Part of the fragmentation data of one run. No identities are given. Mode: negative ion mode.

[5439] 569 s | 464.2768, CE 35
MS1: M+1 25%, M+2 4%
140.011 26
89.024 999
78.959 64

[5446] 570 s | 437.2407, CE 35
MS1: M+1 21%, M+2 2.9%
173.541 63
61.988 999

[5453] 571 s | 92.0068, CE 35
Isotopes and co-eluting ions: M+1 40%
86.490 909
83.266 927
78.926 890
59.743 940
58.251 999

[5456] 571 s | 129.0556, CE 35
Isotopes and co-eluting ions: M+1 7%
98.939 999
97.931 103
76.591 42
65.469 43
61.988 60
52.300 46

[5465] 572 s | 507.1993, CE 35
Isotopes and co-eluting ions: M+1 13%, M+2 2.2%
279.233 49
131.944 177
130.944 418
101.933 405
100.933 999

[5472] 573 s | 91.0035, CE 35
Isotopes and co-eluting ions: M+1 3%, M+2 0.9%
72.804 999
60.983 990

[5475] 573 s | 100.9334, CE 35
100.933 999
95.878 112
83.931 356

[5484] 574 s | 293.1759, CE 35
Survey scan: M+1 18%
293.176 48
236.105 639
221.154 999
220.147 448
205.123 54
192.115 69
177.092 41
71.014 80

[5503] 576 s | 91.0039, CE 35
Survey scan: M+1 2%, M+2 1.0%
70.230 966
66.213 999
63.327 857
57.688 851
55.393 790
51.567 957

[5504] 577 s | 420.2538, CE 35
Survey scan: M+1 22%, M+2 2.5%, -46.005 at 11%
375.248 31
374.245 999
284.268 42

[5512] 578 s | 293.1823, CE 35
249.186 123
236.105 635
221.154 999
220.147 454
205.123 61
193.160 407
192.115 195
177.092 56
136.089 211
96.960 21
71.014 82

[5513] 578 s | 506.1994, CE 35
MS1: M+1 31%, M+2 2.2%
309.280 105
236.105 31
221.154 48
130.944 383
100.933 999
61.988 50

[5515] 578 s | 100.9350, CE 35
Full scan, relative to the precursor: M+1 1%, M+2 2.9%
100.933 999
83.931 591
71.037 162

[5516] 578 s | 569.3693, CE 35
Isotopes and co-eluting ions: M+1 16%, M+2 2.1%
509.344 465
508.340 89
284.267 999
283.264 782
242.079 29
225.072 33
224.069 139
168.043 25
152.996 58
78.959 156

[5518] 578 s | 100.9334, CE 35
100.933 999
83.931 400
68.101 105

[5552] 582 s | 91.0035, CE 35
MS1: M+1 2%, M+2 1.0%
82.452 999
78.052 803
60.882 922
59.596 739

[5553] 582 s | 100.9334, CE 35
100.933 999
83.931 442
82.949 113

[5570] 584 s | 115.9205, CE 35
115.920 779
99.925 999
97.931 29
83.931 47
61.019 21
60.976 21
50.030 22

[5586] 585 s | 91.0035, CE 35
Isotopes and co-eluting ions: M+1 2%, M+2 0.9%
88.863 729
87.955 999
86.024 824
84.037 782
80.972 931
72.083 823
65.034 798
63.981 842
63.092 921
62.044 814
59.918 791
58.091 750
57.952 843
55.981 918
55.952 859
54.958 797
51.967 750
50.964 826
50.048 767
50.026 909

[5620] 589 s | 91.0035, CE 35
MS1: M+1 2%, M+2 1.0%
82.492 786
80.298 999
65.344 907
55.783 750

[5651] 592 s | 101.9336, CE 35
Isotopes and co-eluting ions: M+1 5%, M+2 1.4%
83.931 999
80.744 607
80.167 568
76.156 626
57.507 617
57.191 566

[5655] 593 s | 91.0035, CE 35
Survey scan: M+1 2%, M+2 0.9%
89.227 890
86.941 852
69.929 840
67.212 999
56.083 869

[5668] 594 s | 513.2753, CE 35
513.275 558
479.227 25
449.304 143
443.036 30
419.294 156
361.203 28
349.251 88
285.261 25
204.188 25
197.938 35
197.022 89
167.011 48
100.933 24
96.969 29
80.974 632
78.959 999
63.055 26
62.964 882
61.988 25

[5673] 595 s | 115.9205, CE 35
115.920 686
99.925 999
97.931 22
83.931 31

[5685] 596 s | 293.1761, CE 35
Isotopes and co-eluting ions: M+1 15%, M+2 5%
293.179 729
249.186 47
236.105 343
221.154 506
220.147 204
193.160 210
192.115 71
137.939 46
136.089 100
96.960 999
91.094 43
80.965 61
79.957 304
71.013 100
62.027 43
59.055 38

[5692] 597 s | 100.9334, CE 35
100.933 999
97.871 134
94.053 125
83.931 500
53.032 142

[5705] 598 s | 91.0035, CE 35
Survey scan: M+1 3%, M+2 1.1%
82.579 871
80.104 933
65.586 991
58.441 993
50.187 999

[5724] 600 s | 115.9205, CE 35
115.920 806
103.955 22
99.925 999
83.931 38

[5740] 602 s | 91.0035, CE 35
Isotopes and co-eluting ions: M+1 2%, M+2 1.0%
77.392 995
76.361 981
57.953 999
53.410 985

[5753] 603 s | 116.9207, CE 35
100.926 49
99.925 999
73.029 46

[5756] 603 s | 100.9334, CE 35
100.933 999
83.931 323
67.051 82
51.997 73

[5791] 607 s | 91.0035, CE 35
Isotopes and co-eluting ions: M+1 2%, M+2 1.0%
84.039 884
79.951 813
79.859 999
78.005 886
65.401 943
56.728 802

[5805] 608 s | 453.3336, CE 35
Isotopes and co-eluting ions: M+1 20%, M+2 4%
410.863 122
407.280 999
255.233 300
172.966 235
165.866 121
150.012 232
150.004 176
149.995 249
149.985 301
149.976 192
149.966 141
96.960 720
89.864 111
78.959 635

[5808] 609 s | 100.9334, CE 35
100.933 999
83.931 524
79.980 132
73.962 113

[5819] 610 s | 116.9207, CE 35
100.926 47
99.925 999
73.029 53

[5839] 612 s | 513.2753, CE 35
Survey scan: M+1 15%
513.275 734
487.525 24
481.533 23
449.303 199
449.248 25
419.294 143
369.037 25
349.251 56
237.258 23
233.941 24
216.076 21
204.092 22
197.022 47
181.027 37
180.037 24
167.011 53
159.969 24
151.016 23
150.013 26
150.004 48
149.996 43
149.986 48
149.977 49
149.969 35
97.066 22
80.974 651
78.959 948
62.964 999

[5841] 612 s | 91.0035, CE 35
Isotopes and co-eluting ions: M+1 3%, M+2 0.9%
75.512 985
64.338 899
57.374 999
55.892 850

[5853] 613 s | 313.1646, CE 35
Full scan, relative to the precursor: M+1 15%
313.165 999
301.924 48
295.229 60
186.015 68
185.008 746
184.015 147
183.012 130
91.022 68
59.014 150
58.965 59

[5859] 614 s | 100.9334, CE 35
100.933 999
88.217 144
83.931 554
73.844 135
68.762 148
58.772 139
57.304 150
54.182 129

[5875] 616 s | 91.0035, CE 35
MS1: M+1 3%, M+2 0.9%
84.499 999
72.952 938

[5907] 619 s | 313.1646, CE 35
313.165 999
252.950 45
186.016 94
185.016 158
185.008 725
184.015 160
183.012 85
155.099 40
150.042 45
150.017 48
150.000 80
149.991 82
149.983 90
149.973 48
141.094 38
91.022 50
89.052 43
75.952 44
59.014 571
58.090 49
50.947 38

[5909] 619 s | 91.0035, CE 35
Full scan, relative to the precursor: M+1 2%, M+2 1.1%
86.185 999
79.358 904
77.150 898
69.420 878
69.337 783
57.848 961

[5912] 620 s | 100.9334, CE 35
100.933 999
90.241 162
83.931 541
79.790 181
73.245 173
64.182 173
61.198 154
56.273 140

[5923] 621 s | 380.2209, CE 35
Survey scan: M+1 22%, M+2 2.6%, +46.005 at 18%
380.220 485
334.260 311
312.172 197
262.903 55
222.772 58
196.037 267
183.175 175
140.012 185
123.992 56
110.077 55
96.960 121
80.974 506
78.959 999

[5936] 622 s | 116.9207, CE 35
100.926 47
99.925 999
73.029 52

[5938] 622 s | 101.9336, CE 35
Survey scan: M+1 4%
99.925 999
61.033 766
55.934 931

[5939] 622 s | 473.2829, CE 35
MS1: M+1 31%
473.282 999
392.086 27
324.819 30
317.917 28
205.159 88
161.920 34
102.132 24
70.006 25

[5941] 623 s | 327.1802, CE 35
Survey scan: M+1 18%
327.181 999
317.991 50
268.189 53
222.934 54
185.008 779
184.016 197
183.012 270
150.009 60
150.001 90
149.993 86
149.983 148
149.975 106
149.967 56
144.896 48
95.090 50
83.874 53
74.094 50
73.884 52

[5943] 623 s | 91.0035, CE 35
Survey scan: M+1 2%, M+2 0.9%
88.195 920
87.253 894
72.640 999
71.571 857
55.606 781
51.505 956

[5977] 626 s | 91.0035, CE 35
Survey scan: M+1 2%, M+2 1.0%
89.046 981
89.043 803
87.949 835
50.912 999

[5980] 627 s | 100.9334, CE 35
100.933 999
83.931 458
74.908 135
66.987 120

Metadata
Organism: Homo sapiens
Acquired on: Thermo Fusion Tribrid Orbitrap
Study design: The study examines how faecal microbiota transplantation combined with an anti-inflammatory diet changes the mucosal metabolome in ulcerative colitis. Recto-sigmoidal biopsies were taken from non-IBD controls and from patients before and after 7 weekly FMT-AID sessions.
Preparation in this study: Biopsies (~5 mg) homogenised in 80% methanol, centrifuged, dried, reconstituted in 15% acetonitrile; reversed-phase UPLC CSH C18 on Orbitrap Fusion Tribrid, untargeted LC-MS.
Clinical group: non-IBD control
Treatment: none (non-IBD control)
Material: colon biopsy
Run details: sample source: Biopsy
Data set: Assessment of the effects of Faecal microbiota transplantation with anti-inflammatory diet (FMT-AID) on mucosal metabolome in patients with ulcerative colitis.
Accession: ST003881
